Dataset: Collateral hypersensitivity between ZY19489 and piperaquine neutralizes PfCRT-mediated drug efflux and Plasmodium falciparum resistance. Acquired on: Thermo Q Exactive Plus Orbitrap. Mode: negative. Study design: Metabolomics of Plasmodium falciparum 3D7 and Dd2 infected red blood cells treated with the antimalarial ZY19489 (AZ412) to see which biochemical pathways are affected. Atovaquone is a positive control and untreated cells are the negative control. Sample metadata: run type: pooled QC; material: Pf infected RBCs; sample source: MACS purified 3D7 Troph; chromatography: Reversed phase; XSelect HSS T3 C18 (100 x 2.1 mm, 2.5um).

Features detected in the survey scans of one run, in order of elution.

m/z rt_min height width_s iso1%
786.532 21.05 2.5e5 75 47
271.229 21.05 2.1e5 5 -
323.191 21.05 2.0e5 5 -
369.314 21.05 1.2e5 6 -
285.244 21.05 1.0e5 9 -
430.282 21.05 9.5e4 7 -
429.371 21.06 2.6e5 5 24
313.240 21.06 1.7e5 7 -
513.448 21.06 1.2e5 9 -
333.209 21.06 1.2e5 8 -
517.366 21.06 8.7e4 14 -
406.238 21.06 6.6e4 4 -
376.264 21.07 2.9e5 5 21
379.229 21.07 2.3e5 5 -
262.182 21.07 2.1e5 7 -
459.338 21.07 1.6e5 6 -
319.217 21.07 1.4e5 6 -
429.291 21.07 8.3e4 8 -
624.535 21.07 5.9e4 3 -
483.382 21.08 6.3e5 6 28
389.265 21.08 4.9e5 5 -
365.244 21.08 2.4e5 5 -
388.269 21.08 2.4e5 5 -
499.377 21.08 2.4e5 6 28
344.261 21.08 2.0e5 5 -
567.487 21.08 1.2e5 4 -
257.213 21.08 1.1e5 11 -
578.492 21.08 1.1e5 10 39
459.232 21.08 9.0e4 4 -
552.476 21.08 7.9e4 8 -
330.222 21.08 7.7e4 6 -
284.238 21.08 7.1e4 6 -
510.393 21.08 6.7e4 34 -
487.320 21.08 5.8e4 21 -
475.332 21.08 1.6e5 6 -
417.299 21.08 9.0e4 9 -
391.335 21.08 6.8e4 10 -
442.367 21.08 6.2e4 18 -
374.235 21.09 8.1e4 7 -
269.213 21.10 4.5e5 5 18
297.256 21.10 9.8e4 5 -
295.204 21.10 6.7e4 6 -
343.298 21.11 4.4e5 5 20
461.325 21.11 8.6e4 9 -
299.214 21.11 5.8e4 4 -
344.282 21.12 1.4e5 6 -
335.191 21.12 1.1e5 5 -
291.198 21.12 1.0e5 5 -
295.229 21.12 1.0e5 18 -
469.439 21.12 9.2e4 10 -
433.321 21.12 8.5e4 12 -
416.303 21.12 8.5e4 7 -
412.292 21.12 6.7e4 6 -
390.291 21.12 5.9e4 5 -
399.361 21.13 5.0e5 9 26
326.271 21.13 1.6e5 8 -
414.335 21.13 9.6e4 12 -
540.403 21.13 6.9e4 12 -
445.330 21.13 6.6e4 7 -
421.286 21.13 6.6e4 5 -
406.346 21.13 6.2e4 5 -
355.298 21.14 6.6e5 9 21
431.314 21.14 1.4e5 12 -
290.214 21.14 9.9e4 7 -
465.408 21.14 8.6e4 7 -
330.230 21.15 1.8e5 6 -
341.282 21.15 1.2e5 7 -
461.379 21.15 1.2e5 9 -
320.201 21.15 1.1e5 5 -
496.377 21.15 8.3e4 8 -
433.217 21.15 8.2e4 7 -
464.351 21.15 7.2e4 11 -
379.256 21.16 8.7e4 5 -
454.331 21.16 6.4e4 12 -
465.335 21.17 4.7e5 7 27
377.259 21.17 2.7e5 6 -
386.272 21.17 1.4e5 5 -
442.202 21.17 1.0e5 5 -
422.341 21.17 7.0e4 24 -
372.277 21.17 6.0e4 7 -
323.235 21.18 2.9e5 5 20
406.225 21.18 1.5e5 5 -
448.309 21.18 9.4e4 10 -
500.409 21.18 9.1e4 7 -
599.361 21.18 8.7e4 5 -
476.365 21.18 8.3e4 5 -
359.212 21.18 6.3e4 4 -
404.307 21.19 3.3e5 5 -
653.304 21.19 3.2e5 5 38
452.304 21.19 1.3e5 8 -
368.330 21.19 1.2e5 6 -
406.304 21.19 1.0e5 5 -
595.291 21.19 6.2e4 7 -
495.381 21.20 1.7e5 6 -
482.333 21.20 6.2e4 9 -
568.472 21.20 5.9e4 14 -
509.364 21.21 2.2e5 5 24
457.367 21.21 1.8e5 22 30
519.401 21.21 1.7e5 6 -
261.189 21.21 1.2e5 5 -
305.196 21.21 9.9e4 5 -
281.174 21.21 9.2e4 4 -
387.325 21.21 8.0e4 7 -
518.404 21.21 7.1e4 5 -
412.393 21.21 7.0e4 11 -
345.258 21.22 5.2e5 5 -
373.264 21.22 4.3e5 8 21
271.229 21.22 3.6e5 5 19
474.398 21.22 2.2e5 6 -
367.218 21.22 1.4e5 5 -
472.414 21.22 1.3e5 13 -
344.261 21.22 1.2e5 5 -
365.244 21.22 9.4e4 5 -
379.229 21.22 9.0e4 5 -
610.592 21.22 8.6e4 6 -
544.270 21.22 6.9e4 5 -
283.231 21.22 6.0e4 3 -
389.265 21.23 3.6e5 5 -
365.282 21.23 3.4e5 8 23
388.269 21.23 1.7e5 5 -
478.319 21.23 1.1e5 9 -
424.309 21.23 1.1e5 15 -
425.340 21.24 4.2e5 9 25
520.270 21.24 6.3e4 5 -
384.277 21.25 1.5e5 6 -
512.408 21.25 7.9e4 43 -
898.412 21.25 6.3e4 2 -
372.313 21.25 5.9e4 6 -
369.277 21.26 6.7e5 6 22
487.377 21.26 8.5e4 38 -
381.314 21.26 6.9e4 35 -
526.424 21.26 6.4e4 42 -
429.298 21.27 3.6e5 6 22
485.361 21.27 2.9e5 19 27
340.251 21.27 1.9e5 8 20
405.254 21.27 1.3e5 6 -
427.356 21.27 1.2e5 9 -
401.259 21.27 9.2e4 8 -
514.674 21.27 6.7e4 6 -
483.346 21.28 5.5e5 8 30
361.251 21.28 3.3e5 5 22
444.346 21.28 2.0e5 8 27
711.156 21.28 1.3e5 9 -
402.267 21.28 1.0e5 11 -
677.185 21.28 6.3e4 9 -
358.261 21.28 6.0e4 25 -
443.387 21.29 6.8e5 8 25
790.129 21.29 4.5e5 9 43
467.387 21.29 1.2e5 11 -
420.302 21.29 1.2e5 8 -
650.141 21.30 4.5e5 9 40
644.196 21.30 4.4e5 7 38
334.242 21.30 3.3e5 6 16
299.235 21.30 2.1e5 6 -
447.337 21.30 1.9e5 8 29
630.180 21.30 1.6e5 7 36
417.221 21.30 8.4e4 5 -
438.336 21.30 7.5e4 6 -
623.170 21.30 6.4e4 6 77
719.490 21.30 5.9e4 35 -
378.249 21.31 6.0e5 5 14
672.190 21.31 5.6e5 8 40
391.275 21.31 5.1e5 6 21
710.153 21.31 2.9e5 9 -
377.253 21.31 2.9e5 6 -
702.217 21.31 1.3e5 8 47
489.279 21.31 1.2e5 5 38
613.519 21.31 1.0e5 3 -
570.153 21.31 9.7e4 8 -
696.168 21.31 8.6e4 9 -
887.396 21.31 8.6e4 5 52
333.245 21.31 8.3e4 5 -
428.340 21.31 6.5e4 5 -
570.170 21.31 6.2e4 6 -
355.298 21.32 5.8e5 8 22
386.293 21.32 4.0e5 6 22
374.235 21.32 3.9e5 6 24
660.170 21.32 2.8e5 9 41
443.351 21.32 1.2e5 17 -
668.173 21.32 1.1e5 9 -
411.244 21.32 1.0e5 5 -
438.325 21.32 6.9e4 9 -
559.359 21.32 6.4e4 4 -
453.335 21.33 4.2e5 7 24
469.285 21.33 1.6e5 5 -
457.358 21.33 1.1e5 6 -
431.270 21.33 6.6e4 6 -
330.266 21.33 6.0e4 15 -
433.310 21.34 5.5e5 6 21
747.521 21.34 5.0e5 59 -
399.361 21.34 3.5e5 6 27
455.314 21.34 2.4e5 8 27
510.429 21.34 1.1e5 6 -
461.379 21.34 8.0e4 6 -
458.362 21.34 7.8e4 9 -
392.246 21.34 6.4e4 7 -
651.570 21.34 6.4e4 3 -
433.358 21.35 6.0e5 7 25
406.261 21.35 2.0e5 5 -
395.366 21.35 1.9e5 7 -
